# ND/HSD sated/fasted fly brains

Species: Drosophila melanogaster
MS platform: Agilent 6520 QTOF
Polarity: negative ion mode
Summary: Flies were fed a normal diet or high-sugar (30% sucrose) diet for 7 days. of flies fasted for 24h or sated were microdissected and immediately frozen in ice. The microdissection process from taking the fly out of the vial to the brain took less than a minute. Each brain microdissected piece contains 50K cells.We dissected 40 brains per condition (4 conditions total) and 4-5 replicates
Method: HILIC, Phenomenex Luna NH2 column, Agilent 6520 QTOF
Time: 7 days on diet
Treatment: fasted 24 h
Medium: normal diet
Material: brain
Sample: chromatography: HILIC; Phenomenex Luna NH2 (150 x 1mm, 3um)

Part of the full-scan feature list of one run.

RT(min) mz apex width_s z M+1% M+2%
35.11 335.904 2.1e3 9 - - -
35.11 287.912 7.6e2 21 - - -
35.13 255.233 2.2e3 42 - - -
35.14 257.923 9.9e2 31 - - -
35.14 380.902 7.3e2 49 - - -
35.16 120.039 7.5e2 22 - - -
35.16 727.988 7.4e2 13 - - -
35.16 1042.039 7.3e2 62 - - -
35.19 358.875 8.5e2 6 - - -
35.19 370.867 7.1e2 13 - - -
35.23 156.947 1.4e3 65 - - -
35.23 352.856 1.2e3 78 - - -
35.23 115.077 1.1e3 45 - - -
35.24 132.936 1.4e3 80 - - -
35.24 192.902 1.1e3 15 - - -
35.26 129.092 7.5e2 16 - - -
35.28 435.082 8.7e2 49 - - -
35.29 247.049 1.1e3 12 - - -
35.36 233.927 1.0e3 6 - - -
35.38 186.973 9.5e2 9 - - -
35.38 274.883 7.1e2 16 - - -
35.39 234.925 1.1e3 11 - - -
35.41 312.906 1.2e3 39 - - -
35.49 194.937 1.6e3 16 - - -
35.49 397.869 1.3e3 13 - - -
35.51 129.092 7.4e2 56 - - -
35.58 174.954 1.7e3 13 - - -
35.58 285.045 1.0e3 53 - - -
35.59 398.863 1.5e3 38 - - -
35.59 194.939 1.4e3 41 - - -
35.59 247.050 1.0e3 12 - - -
35.59 352.860 9.1e2 15 - - -
35.59 214.914 8.3e2 44 - - -
35.59 257.925 8.1e2 22 - - -
35.61 233.925 1.2e3 37 - - -
35.61 414.872 1.1e3 68 - - -
35.61 259.920 8.0e2 17 - - -
35.61 274.879 7.9e2 12 - - -
35.73 337.900 1.6e3 10 - - -
35.73 235.179 9.0e2 10 - - -
35.74 234.922 1.1e3 21 - - -
35.76 257.926 8.0e2 40 - - -
35.79 283.265 1.2e3 67 - - -
35.83 247.054 1.1e3 11 - - -
35.84 176.928 7.7e2 13 - - -
35.88 177.042 8.5e2 31 - - -
35.96 138.939 7.4e2 70 - - -
35.99 212.912 7.2e2 6 - - -
36.03 285.045 8.9e2 13 - - -
36.04 233.045 1.3e3 46 - - -
36.04 312.905 9.8e2 69 - - -
36.04 235.183 6.9e2 57 - - -
36.06 192.903 1.1e3 144 - - -
36.09 120.037 7.4e2 28 - - -
36.13 177.040 9.6e2 8 - - -
36.14 208.070 1.5e3 35 - - -
36.14 247.050 1.1e3 25 - - -
36.14 356.993 7.8e2 14 - - -
36.18 435.086 1.4e3 16 - - -
36.18 176.933 7.5e2 19 - - -
36.19 156.948 1.1e3 44 - - -
36.21 194.939 1.3e3 27 - - -
36.23 417.071 6.9e2 5 - - -
36.28 358.878 7.6e2 54 - - -
36.29 143.109 1.0e3 7 - - -
36.33 395.864 9.9e2 22 - - -
36.34 473.845 7.5e2 28 - - -
36.36 210.924 1.9e3 45 - - -
36.39 233.048 9.3e2 8 - - -
36.44 247.049 1.0e3 19 - - -
36.51 186.976 8.0e2 10 - - -
36.56 210.926 1.6e3 9 - - -
36.56 283.262 1.2e3 12 - - -
36.56 285.046 9.8e2 29 - - -
36.64 417.072 8.0e2 6 - - -
36.66 435.087 7.9e2 8 - - -
36.69 115.077 1.1e3 18 - - -
36.69 247.053 9.2e2 11 - - -
36.72 691.976 1.0e3 30 - - -
36.76 456.834 7.6e2 12 - - -
36.82 310.898 8.6e2 9 - - -
36.82 312.908 8.5e2 11 - - -
36.82 435.080 7.4e2 9 - - -
36.84 177.042 7.2e2 21 - - -
36.84 214.911 7.2e2 23 - - -
36.92 274.881 7.4e2 15 - - -
